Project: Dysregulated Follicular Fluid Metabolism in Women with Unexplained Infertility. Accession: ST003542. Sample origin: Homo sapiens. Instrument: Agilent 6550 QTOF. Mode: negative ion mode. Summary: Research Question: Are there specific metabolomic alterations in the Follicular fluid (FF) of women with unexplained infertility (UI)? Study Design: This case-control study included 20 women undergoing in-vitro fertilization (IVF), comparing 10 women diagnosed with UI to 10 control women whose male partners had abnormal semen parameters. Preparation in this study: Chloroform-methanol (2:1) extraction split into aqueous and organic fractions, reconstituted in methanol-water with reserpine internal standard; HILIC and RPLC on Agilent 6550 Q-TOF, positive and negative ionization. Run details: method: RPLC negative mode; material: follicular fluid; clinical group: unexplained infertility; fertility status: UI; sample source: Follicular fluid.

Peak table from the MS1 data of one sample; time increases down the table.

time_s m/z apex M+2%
694 730.5617 1.9e3 -
699 932.8061 5.8e3 -
699 892.7721 4.0e3 -
699 960.8080 2.2e3 -
699 781.5565 2.1e3 -
699 741.5775 1.3e3 -
703 970.8165 5.4e3 -
703 790.5832 4.2e3 -
703 827.6138 4.2e3 -
703 360.9847 1.4e3 -
706 136.8886 2.2e3 -
710 210.9957 1.8e3 -
710 497.0003 1.6e3 -
714 796.6284 5.0e3 -
714 743.5968 4.2e3 -
714 390.9897 2.1e3 -
714 324.9867 2.1e3 -
714 386.9912 1.8e3 -
714 468.9941 1.7e3 -
714 330.9887 1.7e3 -
714 262.9902 1.6e3 -
714 516.9945 1.6e3 -
714 851.0138 1.5e3 -
714 894.6452 1.5e3 -
717 356.9907 2.5e3 -
717 920.6622 2.2e3 -
717 910.6299 2.1e3 -
717 324.9910 2.1e3 -
717 218.9851 1.7e3 -
717 506.9965 1.6e3 -
717 244.9803 1.6e3 -
717 634.9995 1.6e3 -
717 783.0122 1.5e3 -
717 633.0091 1.5e3 -
717 753.0061 1.4e3 -
717 735.0121 1.3e3 -
721 818.6303 4.0e3 -
721 270.9783 2.2e3 -
721 268.9905 1.8e3 -
721 424.9942 1.8e3 -
